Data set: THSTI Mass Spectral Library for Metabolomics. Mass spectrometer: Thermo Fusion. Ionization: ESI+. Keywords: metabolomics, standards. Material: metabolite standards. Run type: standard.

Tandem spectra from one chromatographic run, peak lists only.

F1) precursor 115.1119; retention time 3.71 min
{"mz": 108.9594, "int": 7}
{"mz": 96.9957, "int": 12}
{"mz": 95.0165, "int": 14}
{"mz": 93.0377, "int": 7}
{"mz": 91.0576, "int": 100}
{"mz": 90.9483, "int": 11}
{"mz": 81.0010, "int": 8}
{"mz": 72.0450, "int": 6}
{"mz": 65.9604, "int": 6}
{"mz": 61.9340, "int": 6}

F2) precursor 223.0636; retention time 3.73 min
{"mz": 212.4524, "int": 17}
{"mz": 209.0128, "int": 54}
{"mz": 186.7313, "int": 15}
{"mz": 173.5226, "int": 100}
{"mz": 117.8943, "int": 16}
{"mz": 92.2369, "int": 19}
{"mz": 68.6426, "int": 16}
{"mz": 65.7692, "int": 17}
{"mz": 59.7408, "int": 15}
{"mz": 56.0159, "int": 16}

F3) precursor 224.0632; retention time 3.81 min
{"mz": 209.0134, "int": 13}
{"mz": 173.5214, "int": 100}
{"mz": 132.4897, "int": 10}
{"mz": 118.3782, "int": 9}
{"mz": 64.0751, "int": 12}

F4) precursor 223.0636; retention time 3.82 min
{"mz": 209.0130, "int": 25}
{"mz": 173.5285, "int": 44}
{"mz": 173.5190, "int": 100}
{"mz": 143.5502, "int": 11}
{"mz": 125.7466, "int": 10}
{"mz": 102.9941, "int": 11}
{"mz": 91.0580, "int": 17}
{"mz": 90.3209, "int": 13}
{"mz": 83.4073, "int": 10}
{"mz": 52.7815, "int": 11}

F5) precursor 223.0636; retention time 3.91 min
{"mz": 209.0134, "int": 28}
{"mz": 208.0550, "int": 16}
{"mz": 173.5232, "int": 100}
{"mz": 144.3514, "int": 13}
{"mz": 123.2567, "int": 13}
{"mz": 107.5512, "int": 13}
{"mz": 95.7409, "int": 13}
{"mz": 68.6523, "int": 14}
{"mz": 55.6382, "int": 13}
{"mz": 50.0828, "int": 13}

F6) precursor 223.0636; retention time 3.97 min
{"mz": 209.0132, "int": 16}
{"mz": 173.5268, "int": 100}
{"mz": 173.5174, "int": 64}
{"mz": 156.4266, "int": 14}
{"mz": 117.8547, "int": 14}
{"mz": 113.0042, "int": 12}
{"mz": 69.8556, "int": 13}
{"mz": 52.3061, "int": 13}
{"mz": 51.6948, "int": 13}
{"mz": 50.3549, "int": 12}

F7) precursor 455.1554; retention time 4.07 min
{"mz": 445.9290, "int": 7}
{"mz": 303.6823, "int": 7}
{"mz": 270.0302, "int": 7}
{"mz": 235.0717, "int": 53}
{"mz": 217.0610, "int": 99}
{"mz": 189.0660, "int": 96}
{"mz": 171.0567, "int": 38}
{"mz": 162.0552, "int": 100}
{"mz": 63.0562, "int": 7}
{"mz": 59.0875, "int": 6}

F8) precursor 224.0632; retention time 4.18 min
{"mz": 183.9672, "int": 100}
{"mz": 142.0132, "int": 91}
{"mz": 97.0146, "int": 87}
{"mz": 85.9273, "int": 97}

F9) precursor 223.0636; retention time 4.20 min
{"mz": 212.5257, "int": 9}
{"mz": 209.0132, "int": 35}
{"mz": 173.5211, "int": 100}
{"mz": 156.6329, "int": 10}
{"mz": 146.6404, "int": 8}
{"mz": 91.0579, "int": 8}
{"mz": 90.2291, "int": 10}
{"mz": 88.2900, "int": 8}
{"mz": 76.6644, "int": 8}
{"mz": 55.8870, "int": 8}

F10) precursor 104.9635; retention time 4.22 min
{"mz": 96.9954, "int": 20}
{"mz": 95.0501, "int": 10}
{"mz": 95.0168, "int": 22}
{"mz": 93.0372, "int": 8}
{"mz": 91.0582, "int": 100}
{"mz": 90.9483, "int": 4}
{"mz": 87.0697, "int": 2}
{"mz": 81.0010, "int": 13}
{"mz": 79.0215, "int": 4}
{"mz": 53.9397, "int": 3}

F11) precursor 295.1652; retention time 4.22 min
{"mz": 195.1221, "int": 3}
{"mz": 194.1178, "int": 81}
{"mz": 192.1022, "int": 37}
{"mz": 191.1187, "int": 5}
{"mz": 146.0975, "int": 3}
{"mz": 132.0819, "int": 9}
{"mz": 124.0765, "int": 3}
{"mz": 108.0811, "int": 100}
{"mz": 106.0659, "int": 3}
{"mz": 87.0449, "int": 44}

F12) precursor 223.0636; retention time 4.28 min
{"mz": 209.0132, "int": 100}
{"mz": 199.8244, "int": 54}
{"mz": 118.0779, "int": 57}
{"mz": 87.1193, "int": 56}

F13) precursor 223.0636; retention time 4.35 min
{"mz": 209.0134, "int": 100}
{"mz": 195.2457, "int": 43}
{"mz": 92.1136, "int": 51}
{"mz": 77.0830, "int": 49}

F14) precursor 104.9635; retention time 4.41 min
{"mz": 99.0117, "int": 3}
{"mz": 96.9954, "int": 18}
{"mz": 95.0498, "int": 4}
{"mz": 95.0163, "int": 18}
{"mz": 93.0375, "int": 12}
{"mz": 91.0582, "int": 100}
{"mz": 81.0010, "int": 17}
{"mz": 79.0216, "int": 3}
{"mz": 75.0044, "int": 2}

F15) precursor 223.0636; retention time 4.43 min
{"mz": 209.0133, "int": 100}
{"mz": 180.7921, "int": 49}
{"mz": 76.8771, "int": 39}
{"mz": 68.8876, "int": 47}

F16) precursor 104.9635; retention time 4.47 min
{"mz": 103.0548, "int": 2}
{"mz": 96.9960, "int": 24}
{"mz": 95.0498, "int": 5}
{"mz": 95.0162, "int": 22}
{"mz": 93.0374, "int": 9}
{"mz": 91.0576, "int": 100}
{"mz": 90.9483, "int": 8}
{"mz": 81.0010, "int": 13}

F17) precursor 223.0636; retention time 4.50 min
{"mz": 209.0123, "int": 85}
{"mz": 204.8416, "int": 78}
{"mz": 145.1755, "int": 94}
{"mz": 107.9528, "int": 72}
{"mz": 89.0553, "int": 83}
{"mz": 84.9605, "int": 100}
{"mz": 74.0885, "int": 97}

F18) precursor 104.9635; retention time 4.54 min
{"mz": 96.9960, "int": 18}
{"mz": 95.0498, "int": 5}
{"mz": 95.0162, "int": 18}
{"mz": 93.0373, "int": 5}
{"mz": 91.0576, "int": 100}
{"mz": 90.9484, "int": 3}
{"mz": 81.0010, "int": 13}
{"mz": 79.0216, "int": 3}
{"mz": 50.9337, "int": 2}

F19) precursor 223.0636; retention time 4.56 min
{"mz": 197.2521, "int": 87}
{"mz": 184.0768, "int": 79}
{"mz": 184.0031, "int": 80}
{"mz": 168.8674, "int": 99}
{"mz": 163.1251, "int": 79}
{"mz": 107.9063, "int": 95}
{"mz": 58.9156, "int": 100}
{"mz": 56.0198, "int": 85}
{"mz": 53.9296, "int": 86}
{"mz": 51.9052, "int": 99}

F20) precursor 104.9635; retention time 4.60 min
{"mz": 96.9956, "int": 16}
{"mz": 95.0499, "int": 5}
{"mz": 95.0162, "int": 22}
{"mz": 93.0372, "int": 7}
{"mz": 91.0576, "int": 100}
{"mz": 90.9484, "int": 5}
{"mz": 81.0010, "int": 18}
{"mz": 57.9218, "int": 2}

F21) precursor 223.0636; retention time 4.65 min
{"mz": 209.0126, "int": 100}
{"mz": 207.8033, "int": 45}
{"mz": 188.9040, "int": 49}
{"mz": 120.9636, "int": 57}
{"mz": 96.1151, "int": 44}
{"mz": 72.0651, "int": 46}

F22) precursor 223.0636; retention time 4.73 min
{"mz": 209.0132, "int": 100}
{"mz": 187.0632, "int": 58}
{"mz": 151.0264, "int": 54}
{"mz": 107.0640, "int": 58}
{"mz": 103.0171, "int": 51}
{"mz": 97.9288, "int": 54}
{"mz": 61.9761, "int": 52}
{"mz": 56.9568, "int": 65}

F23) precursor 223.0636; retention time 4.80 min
{"mz": 220.3018, "int": 27}
{"mz": 214.1906, "int": 27}
{"mz": 209.0128, "int": 32}
{"mz": 173.5254, "int": 100}
{"mz": 173.5174, "int": 53}
{"mz": 118.2147, "int": 27}
{"mz": 78.9604, "int": 27}
{"mz": 75.4623, "int": 27}
{"mz": 72.1538, "int": 29}
{"mz": 54.3910, "int": 26}

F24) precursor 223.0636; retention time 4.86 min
{"mz": 209.0128, "int": 30}
{"mz": 189.3527, "int": 21}
{"mz": 184.7219, "int": 19}
{"mz": 173.5245, "int": 100}
{"mz": 138.9742, "int": 21}
{"mz": 93.0989, "int": 19}
{"mz": 70.6297, "int": 19}
{"mz": 58.0975, "int": 20}
{"mz": 53.6334, "int": 18}
{"mz": 51.3770, "int": 17}

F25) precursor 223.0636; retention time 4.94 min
{"mz": 209.0127, "int": 100}
{"mz": 125.1351, "int": 47}
{"mz": 75.1062, "int": 46}
{"mz": 71.8879, "int": 44}
{"mz": 68.8839, "int": 48}
{"mz": 65.0490, "int": 48}
{"mz": 57.0466, "int": 44}

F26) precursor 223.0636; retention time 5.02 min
{"mz": 209.0132, "int": 15}
{"mz": 197.2849, "int": 17}
{"mz": 191.2123, "int": 18}
{"mz": 173.5219, "int": 100}
{"mz": 153.7722, "int": 16}
{"mz": 89.1855, "int": 18}
{"mz": 78.6641, "int": 17}
{"mz": 66.3868, "int": 15}
{"mz": 57.3115, "int": 15}
{"mz": 55.7206, "int": 16}

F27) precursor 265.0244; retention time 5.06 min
{"mz": 263.2805, "int": 4}
{"mz": 255.0403, "int": 100}
{"mz": 237.0316, "int": 21}
{"mz": 163.8657, "int": 3}
{"mz": 84.9600, "int": 36}

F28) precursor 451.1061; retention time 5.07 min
{"mz": 415.0597, "int": 21}
{"mz": 288.9786, "int": 84}
{"mz": 271.0145, "int": 6}
{"mz": 270.9680, "int": 56}
{"mz": 253.0035, "int": 6}
{"mz": 225.0358, "int": 32}
{"mz": 180.0644, "int": 62}
{"mz": 138.0665, "int": 25}
{"mz": 110.0722, "int": 15}
{"mz": 90.9769, "int": 100}

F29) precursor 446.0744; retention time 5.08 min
{"mz": 415.0562, "int": 24}
{"mz": 389.0531, "int": 19}
{"mz": 361.0579, "int": 23}
{"mz": 352.0578, "int": 13}
{"mz": 343.0478, "int": 65}
{"mz": 334.0478, "int": 22}
{"mz": 290.0576, "int": 13}
{"mz": 273.0511, "int": 15}
{"mz": 255.0401, "int": 27}
{"mz": 254.0098, "int": 100}

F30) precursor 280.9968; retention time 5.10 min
{"mz": 271.0129, "int": 44}
{"mz": 267.0590, "int": 7}
{"mz": 257.0735, "int": 100}
{"mz": 253.0020, "int": 33}
{"mz": 239.0627, "int": 32}
{"mz": 225.0213, "int": 4}
{"mz": 166.9014, "int": 3}
{"mz": 160.9174, "int": 3}
{"mz": 150.0282, "int": 4}
{"mz": 142.0886, "int": 3}

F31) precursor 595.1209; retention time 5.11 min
{"mz": 546.1977, "int": 5}
{"mz": 485.6862, "int": 4}
{"mz": 416.0629, "int": 7}
{"mz": 415.0564, "int": 100}
{"mz": 384.3664, "int": 5}
{"mz": 372.0522, "int": 6}
{"mz": 156.0778, "int": 8}
{"mz": 138.0674, "int": 24}
{"mz": 112.0877, "int": 8}
{"mz": 110.0721, "int": 6}

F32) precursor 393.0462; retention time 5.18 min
{"mz": 252.0214, "int": 5}
{"mz": 234.0111, "int": 10}
{"mz": 208.0316, "int": 22}
{"mz": 190.0211, "int": 100}
{"mz": 172.0105, "int": 39}
{"mz": 164.9894, "int": 4}
{"mz": 146.9790, "int": 6}
{"mz": 146.0126, "int": 10}
{"mz": 128.0021, "int": 15}
{"mz": 109.9916, "int": 6}

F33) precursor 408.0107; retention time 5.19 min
{"mz": 259.0201, "int": 15}
{"mz": 231.9965, "int": 6}
{"mz": 220.0095, "int": 7}
{"mz": 205.9935, "int": 100}
{"mz": 204.9858, "int": 42}
{"mz": 187.9829, "int": 30}
{"mz": 186.9752, "int": 29}
{"mz": 158.9979, "int": 9}
{"mz": 143.9746, "int": 6}
{"mz": 117.9589, "int": 13}

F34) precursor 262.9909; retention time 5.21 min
{"mz": 190.0222, "int": 10}
{"mz": 186.9760, "int": 9}
{"mz": 158.9980, "int": 100}
{"mz": 146.0133, "int": 12}
{"mz": 140.9884, "int": 40}
{"mz": 135.9650, "int": 10}
{"mz": 128.0030, "int": 28}
{"mz": 117.9596, "int": 10}
{"mz": 115.9923, "int": 58}
{"mz": 109.9921, "int": 8}

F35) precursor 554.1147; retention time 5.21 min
{"mz": 377.0720, "int": 10}
{"mz": 305.0857, "int": 4}
{"mz": 290.0936, "int": 9}
{"mz": 289.0892, "int": 100}
{"mz": 192.0542, "int": 20}
{"mz": 174.0436, "int": 22}

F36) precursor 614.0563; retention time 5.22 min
{"mz": 508.8904, "int": 8}
{"mz": 455.0247, "int": 30}
{"mz": 437.0133, "int": 11}
{"mz": 415.0285, "int": 100}
{"mz": 371.0409, "int": 12}
{"mz": 347.0764, "int": 7}
{"mz": 284.7420, "int": 6}
{"mz": 255.9931, "int": 77}
{"mz": 222.0186, "int": 37}
{"mz": 61.0700, "int": 6}

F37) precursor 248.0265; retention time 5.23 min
{"mz": 190.0211, "int": 41}
{"mz": 164.9906, "int": 7}
{"mz": 146.9798, "int": 24}
{"mz": 146.0126, "int": 74}
{"mz": 128.9692, "int": 7}
{"mz": 128.0021, "int": 100}
{"mz": 112.0077, "int": 8}
{"mz": 109.9916, "int": 40}
{"mz": 97.9920, "int": 8}
{"mz": 83.9760, "int": 35}

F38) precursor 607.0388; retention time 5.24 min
{"mz": 451.5002, "int": 6}
{"mz": 449.0052, "int": 46}
{"mz": 324.9920, "int": 100}
{"mz": 321.6535, "int": 6}
{"mz": 297.8000, "int": 5}
{"mz": 276.2733, "int": 5}
{"mz": 271.9674, "int": 31}
{"mz": 271.9525, "int": 6}
{"mz": 266.9247, "int": 5}
{"mz": 83.0430, "int": 5}

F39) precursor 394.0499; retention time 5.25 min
{"mz": 234.0113, "int": 11}
{"mz": 208.0317, "int": 25}
{"mz": 191.0254, "int": 10}
{"mz": 190.0211, "int": 100}
{"mz": 172.0105, "int": 39}
{"mz": 146.9799, "int": 7}
{"mz": 146.0125, "int": 17}
{"mz": 128.0021, "int": 19}
{"mz": 109.9922, "int": 7}
{"mz": 83.9765, "int": 8}

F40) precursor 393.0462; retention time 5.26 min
{"mz": 252.0234, "int": 6}
{"mz": 234.0111, "int": 10}
{"mz": 208.0316, "int": 30}
{"mz": 204.0383, "int": 6}
{"mz": 190.0211, "int": 100}
{"mz": 172.0116, "int": 8}
{"mz": 164.9907, "int": 7}
{"mz": 146.9797, "int": 3}
{"mz": 146.0127, "int": 21}
{"mz": 128.0030, "int": 5}

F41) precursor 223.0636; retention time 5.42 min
{"mz": 206.9632, "int": 100}
{"mz": 150.0518, "int": 95}
{"mz": 74.0850, "int": 86}
{"mz": 53.0814, "int": 87}

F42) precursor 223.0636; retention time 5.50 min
{"mz": 184.2275, "int": 100}
{"mz": 102.0780, "int": 87}
{"mz": 91.9325, "int": 88}
{"mz": 56.9171, "int": 74}

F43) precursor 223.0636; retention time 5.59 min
{"mz": 209.0134, "int": 100}
{"mz": 124.0500, "int": 68}
{"mz": 91.8941, "int": 78}
{"mz": 55.9361, "int": 71}

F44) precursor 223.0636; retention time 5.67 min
{"mz": 209.0132, "int": 92}
{"mz": 190.1358, "int": 90}
{"mz": 174.0420, "int": 79}
{"mz": 154.0960, "int": 100}
{"mz": 117.0882, "int": 88}
{"mz": 101.9448, "int": 79}

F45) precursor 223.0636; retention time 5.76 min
{"mz": 209.0129, "int": 100}
{"mz": 188.9107, "int": 69}
{"mz": 184.1216, "int": 71}
{"mz": 177.9068, "int": 67}
{"mz": 143.8430, "int": 71}
{"mz": 117.9940, "int": 71}
{"mz": 83.9386, "int": 57}
{"mz": 54.0002, "int": 59}

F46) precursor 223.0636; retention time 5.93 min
{"mz": 209.0130, "int": 100}
{"mz": 165.8473, "int": 82}
{"mz": 97.0065, "int": 83}
{"mz": 62.0104, "int": 83}

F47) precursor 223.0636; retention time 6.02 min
{"mz": 209.0138, "int": 30}
{"mz": 173.5274, "int": 83}
{"mz": 173.5180, "int": 100}
{"mz": 93.3191, "int": 17}
{"mz": 89.9080, "int": 19}
{"mz": 66.3916, "int": 19}

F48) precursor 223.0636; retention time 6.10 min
{"mz": 169.0498, "int": 67}
{"mz": 167.8317, "int": 61}
{"mz": 151.9834, "int": 63}
{"mz": 84.9604, "int": 100}
{"mz": 68.9819, "int": 69}
{"mz": 56.0308, "int": 61}

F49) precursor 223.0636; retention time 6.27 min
{"mz": 176.8132, "int": 55}
{"mz": 157.0782, "int": 61}
{"mz": 84.9602, "int": 100}
{"mz": 81.0329, "int": 60}
{"mz": 65.8991, "int": 58}

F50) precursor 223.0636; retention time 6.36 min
{"mz": 219.0086, "int": 64}
{"mz": 209.1846, "int": 55}
{"mz": 209.0132, "int": 81}
{"mz": 158.8831, "int": 50}
{"mz": 151.0272, "int": 52}
{"mz": 84.9603, "int": 100}
{"mz": 60.8875, "int": 63}
{"mz": 52.0020, "int": 59}

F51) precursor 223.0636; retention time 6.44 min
{"mz": 197.6924, "int": 10}
{"mz": 189.4368, "int": 10}
{"mz": 173.5216, "int": 100}
{"mz": 84.9603, "int": 12}
{"mz": 84.2537, "int": 10}

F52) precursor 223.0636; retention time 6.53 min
{"mz": 157.1940, "int": 91}
{"mz": 76.9973, "int": 95}
{"mz": 61.0081, "int": 100}
{"mz": 60.8966, "int": 94}

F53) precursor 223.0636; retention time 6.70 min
{"mz": 149.9855, "int": 90}
{"mz": 113.9437, "int": 94}
{"mz": 109.9598, "int": 96}
{"mz": 68.9604, "int": 91}
{"mz": 63.9712, "int": 97}
{"mz": 56.0741, "int": 100}

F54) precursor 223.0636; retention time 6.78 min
{"mz": 149.0242, "int": 96}
{"mz": 148.0457, "int": 100}
{"mz": 84.0741, "int": 92}
{"mz": 72.9369, "int": 85}

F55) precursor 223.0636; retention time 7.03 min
{"mz": 173.5210, "int": 100}
{"mz": 81.3548, "int": 21}
{"mz": 71.4913, "int": 25}
{"mz": 62.3507, "int": 21}
{"mz": 62.1788, "int": 24}
{"mz": 59.9407, "int": 21}
{"mz": 59.2846, "int": 22}
{"mz": 58.4913, "int": 19}
{"mz": 53.6897, "int": 21}

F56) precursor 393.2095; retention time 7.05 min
{"mz": 393.2101, "int": 100}
{"mz": 376.4411, "int": 4}
{"mz": 305.8603, "int": 4}
{"mz": 155.9273, "int": 4}
{"mz": 150.8800, "int": 4}
{"mz": 68.8990, "int": 3}

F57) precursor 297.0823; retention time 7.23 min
{"mz": 283.0333, "int": 100}
{"mz": 281.0536, "int": 24}
{"mz": 267.0013, "int": 42}
{"mz": 250.7194, "int": 21}
{"mz": 246.0410, "int": 19}
{"mz": 166.9702, "int": 19}
{"mz": 155.0041, "int": 19}
{"mz": 98.8660, "int": 21}
{"mz": 51.9765, "int": 20}
{"mz": 50.0291, "int": 22}

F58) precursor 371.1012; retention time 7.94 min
{"mz": 365.7614, "int": 25}
{"mz": 285.0123, "int": 100}
{"mz": 117.9343, "int": 23}
{"mz": 114.8643, "int": 22}
{"mz": 91.0581, "int": 51}
{"mz": 54.9938, "int": 23}
{"mz": 50.0254, "int": 20}

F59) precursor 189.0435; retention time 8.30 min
{"mz": 143.0874, "int": 6}
{"mz": 102.9708, "int": 9}
{"mz": 84.9605, "int": 100}
{"mz": 80.9783, "int": 6}

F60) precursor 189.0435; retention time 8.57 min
{"mz": 103.0649, "int": 6}
{"mz": 102.9708, "int": 10}
{"mz": 84.9600, "int": 100}
{"mz": 83.9472, "int": 6}
{"mz": 77.0277, "int": 5}
